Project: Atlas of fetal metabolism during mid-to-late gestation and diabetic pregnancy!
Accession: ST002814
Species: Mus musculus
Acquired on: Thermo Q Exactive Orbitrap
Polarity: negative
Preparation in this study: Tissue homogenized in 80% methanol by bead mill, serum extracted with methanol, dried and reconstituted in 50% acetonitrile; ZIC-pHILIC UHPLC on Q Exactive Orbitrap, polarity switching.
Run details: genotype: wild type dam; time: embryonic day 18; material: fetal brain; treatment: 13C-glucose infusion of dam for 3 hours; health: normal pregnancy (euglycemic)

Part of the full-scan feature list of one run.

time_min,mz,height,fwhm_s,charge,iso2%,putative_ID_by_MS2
4.87,178.0699,4.8e5,31,1,-,
4.92,267.0714,6.4e5,31,1,-,
4.97,189.0382,2.3e6,25,1,-,
4.97,203.0653,2.1e5,28,1,-,
5.02,414.1671,2.1e5,28,1,-,
5.08,124.9893,4.8e6,25,1,4,
5.08,203.0804,4.8e6,28,1,-,
5.08,225.0623,3.1e5,28,1,-,
5.18,199.0355,5.7e6,28,1,1,
5.18,136.0382,2.4e5,28,1,-,
5.18,172.9557,2.3e5,79,-,-,
5.29,391.0616,4.2e5,25,1,-,
5.39,191.0175,1.4e7,41,1,1,
5.39,129.0172,6.5e6,47,1,1,
5.39,383.0436,6.4e5,35,1,4,
5.39,85.0276,3.0e5,113,-,-,
5.44,163.0590,2.0e6,28,1,1,
5.44,242.0761,1.1e6,28,1,-,
5.44,128.0695,3.7e5,9,-,-,
5.44,173.0545,2.5e5,32,1,-,
5.49,294.9910,4.4e5,57,1,-,
5.54,116.0697,5.0e6,26,1,-,
5.54,151.0240,1.5e6,16,1,5,
5.54,152.9936,3.0e5,26,-,-,
5.60,243.0601,2.3e6,29,1,1,Pseudouridine; C9H12N2O6 [M-H]-
5.65,128.0696,1.4e6,26,1,-,
5.71,179.0539,8.1e5,26,1,-,
5.71,168.0757,3.6e5,26,1,-,
5.76,149.0433,2.1e5,26,-,-,
5.87,254.0132,4.6e5,38,1,-,
5.97,114.0540,7.8e6,25,1,3,
5.97,180.0644,7.6e6,22,1,-,
5.97,383.1194,9.2e5,19,1,-,
5.97,391.1513,6.4e5,19,1,5,
5.97,202.0463,5.6e5,25,1,-,
5.97,372.0905,2.9e5,22,1,-,
5.97,300.0370,2.5e5,35,1,-,
5.97,354.0289,2.3e5,19,1,-,
6.03,348.0841,2.9e5,19,1,19,
6.08,135.0277,1.2e7,32,1,1,
6.08,327.0542,1.0e6,32,1,4,
6.08,151.0589,5.6e5,25,1,-,
6.08,295.0817,3.1e5,19,1,-,
6.08,139.0411,2.7e5,25,-,-,
6.08,138.0377,2.4e5,25,-,-,
6.13,341.1688,2.4e5,19,1,-,
6.24,287.0498,3.5e6,22,1,2,
6.24,163.0226,9.6e5,22,1,-,
6.24,111.0179,4.7e5,22,1,-,
6.29,94.9786,1.7e6,320,-,-,
6.29,173.0909,1.5e6,19,1,-,
6.29,222.0961,1.3e6,22,1,1,
6.29,101.0224,9.6e5,25,1,-,
6.29,181.0267,4.1e5,31,1,-,
6.34,167.0188,1.2e6,25,1,-,
6.34,210.9990,4.1e5,22,1,-,
6.39,245.0410,2.3e6,19,1,2,
6.44,102.0540,3.0e5,32,-,-,
6.50,270.9438,1.1e6,28,1,101,
6.50,197.8057,6.0e5,32,-,-,
6.50,195.8086,4.5e5,32,-,-,
6.50,196.0723,2.2e5,16,-,-,
6.55,165.0382,1.1e6,53,1,-,
6.55,215.0305,7.6e5,22,1,34,
6.55,162.8368,6.1e5,16,-,-,
6.55,160.8398,5.6e5,16,-,-,
6.55,320.0895,2.5e5,22,-,-,
6.60,96.9678,4.7e6,22,1,37,
6.60,208.9836,1.1e6,35,1,33,
6.60,246.0550,5.1e5,29,1,36,
6.66,145.0120,8.8e5,34,1,-,
6.66,347.1001,4.8e5,25,1,-,
6.71,226.0102,8.8e5,31,1,32,
6.71,208.9324,5.0e5,25,-,-,
6.76,226.9943,1.1e7,31,1,33,
6.76,308.0962,2.4e6,19,1,3,
6.76,217.0462,1.5e6,19,1,33,
6.76,181.0696,7.6e5,22,1,5,
6.76,189.0858,7.1e5,16,1,-,
6.76,189.0018,6.9e5,31,1,3,
6.76,242.0318,6.4e5,19,1,-,
6.76,176.0073,3.4e5,13,-,-,
6.76,290.0858,2.7e5,19,1,-,
6.76,161.0069,2.4e5,31,-,-,
6.81,118.0489,1.2e7,22,1,1,
6.81,157.0345,3.0e6,12,1,-,
6.81,173.0069,9.1e5,37,1,-,
6.81,193.0112,5.2e5,12,-,-,
6.81,206.0283,4.3e5,49,-,-,
6.81,99.0067,4.0e5,34,-,-,
6.81,111.0067,3.8e5,78,1,-,
6.81,199.8028,3.0e5,32,-,-,
6.81,385.1125,2.7e5,15,1,-,
6.87,195.0488,1.9e7,22,1,1,
6.87,275.0518,1.6e6,15,1,32,
6.87,254.0131,2.7e5,66,-,-,
6.87,292.0650,2.6e5,18,1,-,
6.87,142.9964,2.6e5,34,-,-,
6.87,115.0015,2.4e5,28,-,-,
6.87,181.9638,2.2e5,15,-,-,
6.87,358.1326,2.1e5,15,-,-,
6.92,387.0749,1.1e6,18,1,3,
6.92,271.0019,8.9e5,33,-,-,
6.92,310.0755,8.4e5,18,1,-,
6.92,282.0491,6.0e5,15,-,-,
6.92,435.1318,4.0e5,15,1,-,
6.92,239.0751,3.6e5,22,1,-,
6.92,433.1094,2.3e5,12,-,-,
6.97,79.9550,4.3e5,9,-,-,
7.02,364.0890,1.7e6,18,1,6,
7.07,123.9995,1.6e6,24,-,-,
7.07,123.9947,5.2e5,27,-,-,
7.07,123.9853,4.7e5,21,-,-,
7.12,124.0204,3.3e6,27,1,5,
7.12,124.0089,1.5e6,12,1,10,
7.12,124.0110,8.7e5,36,-,-,
7.12,123.9875,7.9e5,21,1,20,
7.12,749.0746,7.1e5,18,1,38,
7.12,874.0881,4.0e5,18,1,49,
7.12,163.9975,3.9e5,30,-,-,
7.12,249.0634,3.6e5,21,-,-,
7.17,124.0052,3.5e8,21,1,5,
7.17,249.0198,5.5e7,21,1,9,
7.17,125.0085,7.5e6,24,-,-,
7.17,318.0931,6.1e6,21,1,2,
7.17,499.0471,5.7e6,15,1,17,
7.17,381.1070,4.0e6,18,1,4,
7.17,171.0041,3.3e6,24,1,-,
7.17,316.0316,2.7e6,21,1,5,
7.17,130.0488,2.7e6,24,1,-,
7.17,125.0046,2.4e6,24,-,-,
7.17,79.9550,2.2e6,24,-,-,
7.17,624.0608,1.7e6,15,1,24,
7.17,298.0213,9.1e5,18,-,-,
7.17,506.1204,8.1e5,18,1,-,
7.17,374.0335,7.9e5,18,-,-,
7.17,256.0933,5.1e5,21,-,-,
7.17,197.0198,4.5e5,24,-,-,
7.17,631.1354,3.5e5,15,-,-,
7.17,335.0922,3.4e5,37,-,-,
7.22,88.0385,1.5e7,9,1,2,
7.22,123.9899,3.4e6,18,1,5,
7.22,124.0015,1.8e6,30,-,-,
7.22,630.1156,1.1e6,15,1,18,
7.22,125.0023,1.1e6,27,-,-,
7.22,147.0663,9.9e5,9,-,-,
7.22,123.9979,7.7e5,24,-,-,
7.22,123.9965,6.6e5,18,-,-,
7.22,124.0147,6.5e5,27,-,-,
7.22,755.1295,4.4e5,15,-,-,
7.22,664.1125,3.0e5,21,-,-,
7.22,880.1429,2.9e5,12,-,-,
7.22,423.0918,2.1e5,15,-,-,
7.27,505.1019,2.7e6,15,1,12,
7.27,91.0485,9.8e5,21,-,-,
7.27,123.9691,7.8e5,21,-,-,
7.27,387.1618,6.9e5,18,1,-,
7.27,380.0884,4.7e5,15,-,-,
7.27,315.0477,2.2e5,30,-,-,
7.27,761.1836,2.1e5,15,-,-,
7.32,300.0369,1.3e7,21,1,4,
7.32,359.0396,5.1e6,33,1,3,
7.32,123.9910,2.5e6,21,1,6,
7.32,358.0434,1.4e6,33,-,-,
7.32,511.1563,1.3e6,15,1,9,
7.32,471.0663,1.2e6,21,1,-,
7.32,124.0222,1.1e6,15,-,-,
7.32,386.1431,9.9e5,15,1,-,
7.32,636.1699,6.5e5,18,1,-,
7.32,124.0415,5.8e5,12,-,-,
7.32,365.0329,5.0e5,30,1,-,
7.32,88.0293,2.8e5,21,-,-,
7.32,130.0434,2.5e5,24,-,-,
7.32,425.0504,2.4e5,15,-,-,
7.32,145.0532,2.1e5,12,-,-,
7.32,299.0297,2.1e5,21,-,-,
7.37,130.0600,2.7e7,24,1,-,
7.37,88.0385,2.5e7,21,1,1,
7.37,255.0747,1.1e6,15,-,-,
7.37,175.0302,1.0e6,24,-,-,
7.37,174.9995,1.0e6,12,-,-,
7.37,261.1295,9.4e5,18,-,-,
7.37,190.0335,7.7e5,27,-,-,
7.37,270.0744,4.8e5,21,1,-,
7.37,175.0126,4.7e5,30,-,-,
7.37,175.0837,4.2e5,18,-,-,
7.37,787.1102,3.8e5,24,1,-,
7.37,99.0067,3.4e5,30,-,-,
7.37,175.0100,2.8e5,27,-,-,
7.37,349.0385,2.8e5,27,-,-,
7.37,131.0569,2.3e5,24,-,-,
7.37,562.1735,2.3e5,18,-,-,
7.37,145.0418,2.2e5,21,-,-,
7.37,556.1183,2.2e5,15,-,-,
7.37,152.0419,2.1e5,24,-,-,
7.37,277.0565,2.1e5,21,-,-,
7.42,175.0225,1.7e8,27,1,1,
7.42,145.0596,4.1e7,24,1,10,
7.42,351.0539,1.6e7,24,1,3,
7.42,346.0528,7.6e6,21,1,3,
7.42,174.0148,4.9e6,39,-,-,
7.42,662.0964,2.6e6,24,1,9,
7.42,115.0015,1.9e6,18,1,-,
7.42,148.0696,9.0e5,18,-,-,
7.42,276.1289,3.3e5,18,-,-,
7.42,146.0569,3.2e5,21,1,-,
7.42,793.1655,2.8e5,18,1,-,
7.42,88.0466,2.4e5,15,-,-,
7.42,102.0177,2.4e5,27,-,-,
7.42,522.0832,2.3e5,21,-,-,
7.47,131.0440,2.5e6,27,1,-,
7.47,174.9964,1.2e6,21,-,-,
7.47,127.0491,1.0e6,24,1,14,
7.47,175.0312,9.1e5,30,-,-,
7.47,175.0066,4.3e5,18,-,-,
7.47,540.0493,3.7e5,21,-,-,
7.47,175.0332,3.5e5,24,-,-,
7.47,145.0399,3.4e5,21,-,-,
7.47,108.0103,3.3e5,24,-,-,
7.47,149.0729,2.7e5,18,-,-,
7.47,113.0335,2.6e5,24,-,-,
7.47,174.9906,2.2e5,12,-,-,
7.52,371.0799,1.6e6,30,1,4,
7.52,175.0507,4.2e5,21,-,-,
7.57,175.0377,2.9e5,30,-,-,
7.62,367.0486,3.1e6,33,1,3,
7.62,112.0495,1.7e6,33,-,-,
7.62,385.0592,1.7e6,24,1,3,
7.62,431.0874,1.6e6,18,1,-,
7.62,94.9786,1.6e6,26,-,-,
7.62,175.0464,6.7e5,33,-,-,
7.62,379.0656,5.0e5,27,1,-,
7.62,350.0462,4.7e5,30,-,-,
7.67,337.0749,6.3e5,20,1,24,
7.67,130.0398,3.2e5,15,-,-,
7.67,482.1045,2.6e5,15,1,-,
7.72,306.0740,2.7e7,23,1,4,
7.72,152.5323,1.4e6,20,2,-,
7.72,390.0774,5.8e5,15,1,-,
7.72,322.0753,4.7e5,15,1,-,
7.72,104.0607,4.6e5,12,-,-,
7.72,364.0855,3.5e5,17,1,-,
7.72,521.1275,3.0e5,15,1,-,
7.77,188.0542,2.6e6,18,1,11,
7.77,78.9571,9.1e5,11,-,-,
7.77,489.1384,5.9e5,17,1,-,
7.77,286.0579,4.4e5,23,1,16,
7.77,338.0700,4.4e5,18,1,-,
7.77,231.0600,4.3e5,18,-,-,
7.77,154.0598,2.5e5,95,-,-,
7.77,281.0427,2.1e5,18,-,-,
7.81,214.0464,1.3e7,20,1,1,
7.81,161.0433,6.2e6,18,1,18,
7.81,150.0570,1.2e6,14,1,-,
7.81,122.9831,1.2e6,12,-,-,
7.81,261.0707,4.0e5,17,-,-,
7.86,146.0437,5.8e7,21,-,-,
7.86,148.0504,1.8e7,21,-,-,
7.86,147.0470,1.7e7,21,-,-,
7.86,102.0540,5.6e6,20,-,-,
7.86,149.0537,4.2e6,21,1,5,
7.86,128.0332,2.6e6,21,-,-,
7.86,104.0333,1.3e6,20,1,4,
7.86,103.0574,1.1e6,21,-,-,
7.86,130.0399,6.8e5,18,-,-,
7.86,350.0699,6.7e5,24,1,-,
7.86,397.1112,6.3e5,18,1,-,
7.86,129.0365,6.1e5,24,-,-,
7.86,134.0344,4.8e5,12,-,-,
7.86,74.0229,3.3e5,15,-,-,
7.86,168.0258,2.3e5,24,-,-,
7.91,244.0570,2.7e7,24,1,1,
7.91,96.9676,1.8e7,24,-,-,
7.91,182.0565,6.2e6,24,1,-,
7.91,329.1091,1.9e6,18,1,-,
7.91,78.9572,1.2e6,15,-,-,
7.91,174.0301,1.0e6,21,-,-,
7.91,174.0647,9.5e5,12,1,-,
7.91,427.1214,6.7e5,18,1,-,
7.91,152.0095,6.6e5,21,-,-,
7.91,331.1159,6.2e5,18,1,11,
7.91,280.0333,5.7e5,18,-,-,
7.91,225.0624,5.4e5,18,-,-,
7.91,168.0408,4.4e5,18,-,-,
7.91,146.0639,4.4e5,12,-,-,
7.91,200.0670,3.5e5,21,-,-,
7.91,95.9598,3.2e5,18,1,-,
7.91,365.1216,3.2e5,18,-,-,
7.96,110.9832,5.2e5,21,-,-,
7.96,146.0255,3.6e5,27,-,-,
7.96,228.0619,2.3e5,24,-,-,
8.01,135.0381,4.6e5,15,1,-,
8.01,146.0622,3.0e5,12,-,-,
8.07,174.0385,1.5e8,25,1,1,
8.07,130.0488,2.9e6,25,1,4,
8.07,115.0015,6.4e5,15,-,-,
8.07,175.0356,5.7e5,25,-,-,
8.07,156.0280,5.3e5,25,1,-,
8.07,160.0592,4.7e5,18,-,-,
8.07,272.0519,3.7e5,21,-,-,
8.07,357.1038,3.2e5,21,1,-,
8.07,334.1227,2.5e5,18,-,-,
8.07,315.0933,2.3e5,25,1,18,
8.12,132.0281,1.4e7,25,-,-,
8.12,133.0314,2.9e6,22,-,-,
8.12,174.0858,1.9e6,22,1,3,
8.12,134.0348,1.9e6,25,-,-,
8.12,174.0310,1.1e6,22,-,-,
8.12,114.0176,1.0e6,25,1,-,
8.12,349.0858,7.7e5,19,1,-,
8.12,131.0804,7.0e5,22,1,-,
8.12,174.0448,5.7e5,25,-,-,
8.12,177.0488,3.9e5,25,-,-,
8.12,174.0486,3.7e5,28,-,-,
8.12,166.0271,2.1e5,22,-,-,
8.17,134.0450,8.2e5,28,-,-,
8.17,174.0987,3.1e5,28,-,-,
8.22,300.0465,5.2e5,25,1,5,
8.22,84.0072,2.1e5,588,-,-,
8.27,487.0959,1.9e6,18,1,3,Citicoline; C14H26N4O11P2 [M-H]-
8.27,346.0518,8.0e5,22,1,13,
8.27,366.0646,8.0e5,22,1,4,
8.27,384.0752,5.1e5,22,1,-,
8.27,304.0417,2.2e5,15,-,-,
8.32,191.0175,8.3e6,31,1,1,
8.32,171.0042,5.5e6,19,1,7,
8.32,87.0068,4.1e5,34,-,-,
8.32,280.1015,3.0e5,19,1,-,
8.32,429.0545,2.5e5,16,1,-,
8.32,343.0171,2.2e5,16,-,-,
8.38,209.0281,3.6e6,28,1,4,
8.38,94.9787,1.5e6,323,-,-,
8.38,363.0306,1.0e6,19,1,14,
8.38,381.0409,7.7e5,19,1,98,
8.38,366.0404,2.3e5,19,-,-,
8.43,401.0539,1.3e6,19,1,4,
8.43,419.0645,9.4e5,19,1,8,
8.43,119.0238,2.5e5,9,-,-,
8.48,210.0264,3.6e6,19,1,1,
8.48,323.0259,2.2e6,19,1,3,
8.48,192.0157,2.7e5,16,-,-,
8.53,606.0692,8.7e6,19,1,11,
8.53,302.5311,1.3e6,19,2,-,
8.53,118.0206,1.2e6,13,-,-,
8.53,613.1347,3.1e5,19,1,12,
8.53,253.0479,2.7e5,28,1,-,
8.53,361.0150,2.3e5,13,1,-,
8.53,298.0214,2.3e5,25,-,-,
8.53,612.0891,2.2e5,19,1,17,
8.58,426.0188,1.1e7,22,1,3,
8.58,147.0277,7.5e6,34,1,5,
8.58,117.0173,4.8e6,19,-,-,
8.58,119.0239,9.5e5,16,-,-,
8.58,465.9977,2.6e5,19,1,11,
8.58,120.0273,2.4e5,19,1,13,
8.64,140.0095,3.7e7,9,1,1,
8.64,112.0383,8.2e5,28,1,7,
8.64,190.0157,6.1e5,32,-,-,
8.69,239.0322,9.5e5,22,1,5,
8.69,139.9917,4.5e5,19,-,-,
8.69,140.0289,3.4e5,13,-,-,
8.69,243.0254,3.1e5,22,-,-,
8.74,281.0286,7.1e6,19,1,2,
8.74,78.9572,2.9e6,37,-,-,
8.74,422.0466,5.7e5,19,1,-,
8.74,140.0041,4.1e5,19,-,-,
8.74,704.0827,3.7e5,13,1,-,
8.74,845.1008,3.4e5,13,1,-,
8.74,140.0153,3.1e5,19,-,-,
8.74,563.0642,2.9e5,16,1,-,
8.74,147.0188,2.9e5,10,-,-,
8.74,161.9915,2.5e5,22,-,-,
8.80,145.0120,1.7e6,16,-,-,
8.80,146.0154,4.4e5,16,-,-,
8.80,139.9904,3.9e5,10,-,-,
8.80,303.0104,3.2e5,19,-,-,
8.80,444.0284,2.3e5,19,-,-,
8.85,96.9676,2.7e6,10,-,-,
8.85,221.0579,6.0e5,19,-,-,
8.85,140.0272,4.4e5,19,-,-,
8.85,266.0860,3.4e5,19,-,-,
8.85,347.0369,3.3e5,19,1,-,
8.90,193.0331,5.7e5,22,1,-,
8.90,379.0046,2.4e5,13,-,-,
8.96,237.9865,2.8e6,19,1,-,
8.96,333.0565,2.5e6,16,1,2,
8.96,136.0218,6.9e5,12,-,-,
8.96,322.0418,4.3e5,19,1,-,
8.96,335.9628,3.7e5,18,-,-,
8.96,229.0096,2.8e5,22,1,12,
8.96,170.9947,2.5e5,63,-,-,
9.00,320.0725,7.1e5,25,1,-,
9.00,140.9152,4.7e5,18,-,-,
9.00,307.0047,3.5e5,25,-,-,
9.00,288.9944,3.4e5,21,-,-,
9.06,96.9676,2.1e7,21,1,1,
9.06,238.8921,5.1e5,18,-,-,
9.06,220.8815,4.5e5,18,-,-,
9.06,179.0810,3.6e5,18,-,-,
9.06,194.9751,3.3e5,15,-,-,
